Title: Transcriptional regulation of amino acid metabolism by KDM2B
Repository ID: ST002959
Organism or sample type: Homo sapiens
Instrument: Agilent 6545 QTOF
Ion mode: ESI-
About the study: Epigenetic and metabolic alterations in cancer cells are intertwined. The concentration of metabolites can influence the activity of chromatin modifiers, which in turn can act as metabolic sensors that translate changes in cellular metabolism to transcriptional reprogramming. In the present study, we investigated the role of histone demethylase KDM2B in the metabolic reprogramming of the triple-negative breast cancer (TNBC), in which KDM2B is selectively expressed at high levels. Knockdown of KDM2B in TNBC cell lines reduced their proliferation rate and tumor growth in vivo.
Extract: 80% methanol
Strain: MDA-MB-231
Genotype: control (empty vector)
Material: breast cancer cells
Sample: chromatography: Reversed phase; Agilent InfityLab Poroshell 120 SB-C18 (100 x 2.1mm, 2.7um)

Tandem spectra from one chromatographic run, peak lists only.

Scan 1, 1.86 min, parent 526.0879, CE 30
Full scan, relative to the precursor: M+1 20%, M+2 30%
328.060, 1000
400.081, 495
329.061, 51
401.086, 45
70.075, 32

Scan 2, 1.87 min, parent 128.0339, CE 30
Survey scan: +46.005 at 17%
128.035, 1000
69.948, 391
94.984, 78
108.975, 72
77.937, 71
76.881, 67
82.892, 63

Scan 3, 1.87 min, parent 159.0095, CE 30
159.010, 1000
101.004, 176
100.007, 53
78.957, 29
97.028, 20
75.007, 19
90.026, 18
130.982, 16
114.987, 16
102.987, 15

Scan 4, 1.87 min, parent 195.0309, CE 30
160.840, 1000
96.968, 415
128.034, 376
130.991, 155
75.007, 99
78.957, 72
89.003, 55
116.998, 48
193.015, 42
61.009, 37

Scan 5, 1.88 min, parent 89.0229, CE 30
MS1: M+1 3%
89.023, 1000
71.012, 18
87.007, 18
72.301, 12
62.579, 12
74.782, 11
59.630, 10

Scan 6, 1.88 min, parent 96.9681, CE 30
78.957, 1000
79.956, 18
69.882, 18

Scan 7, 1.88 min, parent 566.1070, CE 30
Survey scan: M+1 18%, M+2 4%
306.078, 1000
96.958, 769
378.101, 306
272.087, 264
323.030, 237
78.957, 173
143.046, 137
548.911, 131
468.133, 112
241.013, 111

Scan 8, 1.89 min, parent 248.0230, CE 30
128.034, 1000
126.054, 335
96.968, 269
82.065, 247
201.957, 67
78.957, 58
129.038, 43
100.039, 43
160.042, 37
204.034, 36

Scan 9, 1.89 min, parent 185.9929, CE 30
128.034, 1000
185.992, 73
129.038, 31
96.968, 12

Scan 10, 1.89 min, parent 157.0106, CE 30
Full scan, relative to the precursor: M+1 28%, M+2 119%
89.023, 1000
96.968, 156
100.007, 54
78.957, 39
138.914, 39
113.059, 38
128.034, 37
101.004, 32
103.090, 20
58.930, 18

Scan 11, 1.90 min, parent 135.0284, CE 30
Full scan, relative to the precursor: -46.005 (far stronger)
135.030, 1000
107.035, 422
75.007, 380

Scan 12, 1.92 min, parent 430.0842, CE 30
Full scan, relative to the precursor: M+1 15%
128.034, 1000
279.059, 488
280.061, 24
129.038, 18
294.939, 13
134.045, 13
78.957, 11

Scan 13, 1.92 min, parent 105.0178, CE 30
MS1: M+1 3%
105.018, 1000
72.992, 530
59.013, 162
75.008, 139

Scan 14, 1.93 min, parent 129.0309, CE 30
82.028, 1000
119.888, 828
102.864, 762
57.960, 718

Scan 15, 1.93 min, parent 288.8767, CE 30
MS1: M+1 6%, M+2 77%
160.840, 1000
128.034, 776
200.057, 506
157.862, 99
125.872, 64
170.044, 51
252.898, 28
212.055, 27
208.910, 25
288.880, 25

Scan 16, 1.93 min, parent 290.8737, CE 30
128.034, 1000
162.838, 544
200.057, 495
129.038, 59
201.059, 56
170.046, 52
159.860, 28
212.056, 26
101.023, 26
230.066, 24

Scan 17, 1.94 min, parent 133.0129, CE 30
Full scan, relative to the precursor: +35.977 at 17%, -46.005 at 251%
115.003, 1000
71.012, 923
56.959, 555
81.869, 464

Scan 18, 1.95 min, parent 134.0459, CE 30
134.047, 1000
75.007, 117
107.035, 113
87.007, 81
103.012, 64
65.931, 60

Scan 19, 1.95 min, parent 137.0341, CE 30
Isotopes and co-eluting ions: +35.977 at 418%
93.044, 1000
137.034, 236
107.035, 159

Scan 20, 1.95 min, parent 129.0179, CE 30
82.028, 1000
53.077, 775
69.906, 763
87.098, 757

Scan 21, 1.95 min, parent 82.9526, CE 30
82.953, 1000
66.958, 40
70.098, 7

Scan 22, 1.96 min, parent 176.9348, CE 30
78.957, 1000
176.935, 525
101.004, 421
158.925, 361
146.026, 187
133.029, 91
175.004, 81
100.008, 64
69.887, 27
131.015, 26

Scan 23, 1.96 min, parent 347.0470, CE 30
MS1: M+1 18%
128.034, 1000
217.930, 427
279.059, 329
78.957, 130
96.968, 53
196.021, 44
71.934, 42
218.932, 28
200.054, 26
132.910, 25

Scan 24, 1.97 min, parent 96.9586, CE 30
78.957, 1000
96.958, 569
79.956, 18
69.785, 17

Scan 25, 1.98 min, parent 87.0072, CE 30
87.007, 1000
69.695, 509
59.012, 144
74.379, 129

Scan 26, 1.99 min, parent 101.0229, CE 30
71.701, 1000
73.028, 838
86.527, 745
86.651, 703

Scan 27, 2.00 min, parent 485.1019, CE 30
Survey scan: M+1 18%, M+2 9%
124.006, 1000
195.043, 505
485.106, 281
160.006, 53
158.925, 44
180.033, 34
143.045, 29
72.942, 27
87.901, 21
125.010, 21

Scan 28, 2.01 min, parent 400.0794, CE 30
400.081, 1000
311.034, 955
328.060, 940
158.925, 564
78.957, 528
366.094, 425
221.055, 364
222.037, 344
292.092, 309
294.071, 265

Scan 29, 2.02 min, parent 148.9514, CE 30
148.951, 1000
79.956, 53
57.076, 15
69.029, 12

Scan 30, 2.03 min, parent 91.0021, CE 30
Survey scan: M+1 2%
72.992, 1000
57.039, 549

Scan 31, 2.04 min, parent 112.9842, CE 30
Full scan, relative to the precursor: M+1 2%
68.994, 1000
112.985, 48
107.132, 14
87.885, 13
84.864, 12

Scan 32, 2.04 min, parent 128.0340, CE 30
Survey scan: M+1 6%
128.034, 1000
69.948, 177
82.028, 35
50.061, 25
79.878, 25

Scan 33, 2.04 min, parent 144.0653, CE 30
102.054, 1000
87.024, 598
100.075, 329
58.029, 309
101.004, 288

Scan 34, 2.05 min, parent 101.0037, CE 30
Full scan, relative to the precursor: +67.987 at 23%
101.004, 1000
59.778, 108
62.178, 108

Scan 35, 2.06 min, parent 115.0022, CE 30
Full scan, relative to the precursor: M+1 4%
71.012, 1000
70.103, 467
115.003, 143
113.131, 79

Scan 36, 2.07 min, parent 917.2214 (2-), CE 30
306.079, 1000
611.140, 366
272.088, 299
254.078, 121
304.062, 115
143.045, 112
338.051, 96
128.034, 82
307.077, 72
612.143, 65

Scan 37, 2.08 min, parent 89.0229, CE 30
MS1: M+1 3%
89.023, 1000
71.012, 31
87.007, 27
72.310, 12

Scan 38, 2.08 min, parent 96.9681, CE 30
78.957, 1000
79.956, 21
71.588, 13

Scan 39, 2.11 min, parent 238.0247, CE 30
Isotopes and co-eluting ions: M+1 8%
180.065, 1000
238.024, 113
181.068, 68
166.048, 65
202.048, 54
163.040, 40
194.042, 28
220.061, 10

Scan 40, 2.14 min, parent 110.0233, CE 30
110.023, 1000
55.908, 180
100.580, 175
67.191, 163
53.774, 160
61.415, 160
80.559, 154
57.385, 147

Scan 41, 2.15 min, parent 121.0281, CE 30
121.028, 1000
70.472, 109
71.615, 42

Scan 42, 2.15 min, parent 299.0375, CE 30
221.061, 1000
96.968, 522
150.022, 393
69.961, 367
178.054, 272
299.036, 257
180.065, 225
265.050, 178
78.957, 145
74.061, 60

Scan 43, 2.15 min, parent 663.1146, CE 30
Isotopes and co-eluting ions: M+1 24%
238.032, 1000
342.047, 961
168.026, 225
194.042, 184
213.002, 71
239.038, 66
240.054, 57
72.071, 53
343.051, 48
128.034, 44

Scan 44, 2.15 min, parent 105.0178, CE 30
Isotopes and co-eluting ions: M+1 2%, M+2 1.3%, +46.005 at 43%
105.018, 1000
72.992, 586
59.012, 194
75.007, 122
87.965, 37

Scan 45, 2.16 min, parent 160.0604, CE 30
88.039, 1000
101.004, 343
160.061, 325
71.012, 142
100.007, 91
73.028, 44
59.012, 42
116.999, 34
61.987, 26
75.007, 24

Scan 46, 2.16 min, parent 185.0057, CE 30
117.017, 1000
73.028, 142
128.034, 53
96.968, 49
78.957, 27
118.022, 27
99.007, 22
139.001, 18

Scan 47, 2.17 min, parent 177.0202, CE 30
78.957, 1000
101.004, 537
158.925, 379
146.026, 172
117.018, 162
133.031, 120
175.004, 110
100.008, 65
131.015, 23
73.028, 22

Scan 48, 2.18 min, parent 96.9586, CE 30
78.957, 1000
96.958, 543
79.956, 25
69.702, 16

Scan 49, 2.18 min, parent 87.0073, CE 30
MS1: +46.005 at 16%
87.007, 1000
71.216, 413
63.954, 139
78.441, 136

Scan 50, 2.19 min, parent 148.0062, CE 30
69.888, 1000
88.156, 210
101.506, 208
124.807, 208
65.138, 197
128.640, 189
106.650, 186
91.470, 183
94.296, 179

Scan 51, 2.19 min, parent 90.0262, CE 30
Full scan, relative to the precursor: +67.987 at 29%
90.026, 1000
71.012, 407
87.007, 258
72.992, 190

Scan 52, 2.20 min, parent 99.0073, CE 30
55.017, 1000
80.962, 994
71.012, 648
83.999, 617
64.957, 582

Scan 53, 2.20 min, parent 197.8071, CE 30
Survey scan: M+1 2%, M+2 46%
197.808, 1000
162.838, 825
160.840, 261
78.957, 53
139.001, 35
151.060, 23
142.946, 22
152.904, 19
114.950, 19
98.956, 13

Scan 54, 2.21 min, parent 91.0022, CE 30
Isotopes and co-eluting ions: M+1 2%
70.249, 1000
88.065, 236
52.619, 230

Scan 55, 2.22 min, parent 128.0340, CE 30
128.034, 1000
65.865, 74
124.934, 71

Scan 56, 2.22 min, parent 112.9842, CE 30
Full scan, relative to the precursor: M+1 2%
68.994, 1000
112.984, 54
70.333, 44
97.716, 19
99.106, 12

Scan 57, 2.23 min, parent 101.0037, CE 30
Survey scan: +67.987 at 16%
101.004, 1000
71.259, 166
67.548, 86
58.715, 82
52.457, 81
70.455, 72
88.428, 66
51.349, 66

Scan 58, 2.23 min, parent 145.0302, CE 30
145.030, 1000
101.004, 258
87.024, 176
72.128, 120
97.586, 82
58.417, 75
72.319, 69
75.156, 68
70.333, 67
68.295, 63

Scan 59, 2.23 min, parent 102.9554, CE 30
71.669, 1000
71.403, 630
64.204, 594

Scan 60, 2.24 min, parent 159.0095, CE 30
159.010, 1000
101.004, 167
100.007, 48
130.982, 35
115.019, 18
75.007, 14
61.987, 11
97.064, 10
78.957, 9
